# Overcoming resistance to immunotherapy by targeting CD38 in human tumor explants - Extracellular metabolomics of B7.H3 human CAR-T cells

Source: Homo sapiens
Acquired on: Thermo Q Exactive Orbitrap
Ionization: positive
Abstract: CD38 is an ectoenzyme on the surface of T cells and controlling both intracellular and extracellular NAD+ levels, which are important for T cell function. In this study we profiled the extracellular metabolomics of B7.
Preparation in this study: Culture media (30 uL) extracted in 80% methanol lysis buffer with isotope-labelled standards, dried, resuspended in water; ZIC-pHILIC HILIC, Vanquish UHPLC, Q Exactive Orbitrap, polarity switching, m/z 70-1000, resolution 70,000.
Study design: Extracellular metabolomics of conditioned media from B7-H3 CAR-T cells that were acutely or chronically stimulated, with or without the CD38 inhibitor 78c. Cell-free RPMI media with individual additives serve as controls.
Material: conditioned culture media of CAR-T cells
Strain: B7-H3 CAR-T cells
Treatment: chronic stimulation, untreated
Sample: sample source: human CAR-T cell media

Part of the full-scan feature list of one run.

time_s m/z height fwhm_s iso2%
274 129.066 1.5e6 17 -
274 98.071 1.4e6 6 -
274 156.077 1.1e6 47 -
274 155.093 9.0e5 17 -
274 97.076 8.9e5 9 -
274 326.146 7.5e5 20 -
274 231.148 6.3e5 10 -
274 164.082 5.9e5 14 -
274 371.168 3.4e5 8 -
276 212.103 1.9e6 31 -
276 73.076 1.7e6 10 -
276 228.122 1.5e6 13 -
276 122.071 7.8e5 20 -
276 128.034 6.9e5 17 -
276 100.112 3.3e5 24 -
277 86.071 2.5e6 14 -
277 198.078 9.1e5 13 -
277 279.131 4.4e5 11 -
278 275.139 3.4e5 38 -
279 114.076 1.3e6 10 -
279 114.053 9.1e5 16 -
280 241.155 2.7e6 24 -
280 114.034 2.5e6 14 -
280 114.098 1.4e6 6 -
280 152.022 5.1e5 13 -
280 340.144 4.3e5 8 -
281 83.060 3.3e6 9 -
281 114.080 1.4e6 17 -
283 118.065 3.4e6 6 -
283 402.114 2.5e6 14 -
284 339.141 2.1e6 10 -
284 199.085 1.5e6 40 -
284 126.074 1.1e6 10 -
284 198.078 1.0e6 8 -
284 469.195 9.8e5 23 -
284 441.198 5.6e5 18 -
284 468.184 5.4e5 9 -
284 96.056 5.3e5 18 -
284 172.080 4.2e5 8 -
284 109.101 4.1e5 11 -
285 226.082 1.9e6 16 -
285 170.093 9.7e5 18 -
285 508.187 9.1e5 8 -
285 137.071 3.7e5 6 -
286 166.028 8.5e5 9 -
286 121.078 8.0e5 6 -
286 267.077 6.2e5 41 -
286 139.070 4.4e5 10 -
287 120.076 2.8e6 8 -
287 278.087 2.1e6 17 -
287 241.064 1.6e6 18 -
287 245.113 1.3e6 89 -
287 728.211 1.1e6 21 -
287 197.075 1.1e6 17 -
287 263.121 8.8e5 28 -
287 230.158 8.7e5 20 -
287 217.064 8.6e5 25 -
287 198.078 8.1e5 6 -
287 350.121 6.1e5 30 -
288 166.110 9.4e5 13 -
288 311.037 9.0e5 28 -
288 121.065 7.9e5 7 -
288 120.095 7.4e5 6 -
288 172.116 5.4e5 49 -
288 420.202 5.1e5 14 -
288 242.158 4.8e5 14 -
288 290.087 4.6e5 8 -
288 149.064 4.2e5 22 -
288 155.045 4.1e5 13 -
289 166.073 2.4e6 7 -
289 166.076 2.0e6 8 -
289 353.098 1.4e6 26 -
289 597.205 1.4e6 18 -
289 706.229 1.3e6 5 -
289 174.113 7.0e5 25 -
291 298.115 1.9e6 17 -
291 77.038 1.5e6 13 -
291 120.072 7.4e5 9 -
291 393.069 6.4e5 23 -
291 353.295 4.8e5 40 -
291 93.070 4.1e5 17 -
292 166.096 2.8e6 17 -
292 120.087 2.1e6 15 -
292 91.054 1.9e6 11 -
292 518.196 1.5e6 14 -
292 166.145 1.4e6 18 -
292 120.117 1.1e6 18 -
292 481.175 6.6e5 28 -
292 222.080 6.2e5 31 -
292 186.088 6.1e5 15 -
292 162.039 5.4e5 31 -
292 147.085 4.8e5 14 -
292 405.221 3.6e5 11 -
292 90.055 3.4e5 22 -
293 102.046 8.0e5 18 -
293 158.090 6.8e5 17 -
293 464.162 5.0e5 17 -
294 114.037 2.6e6 23 -
294 250.092 2.5e6 28 -
294 560.206 2.4e6 17 -
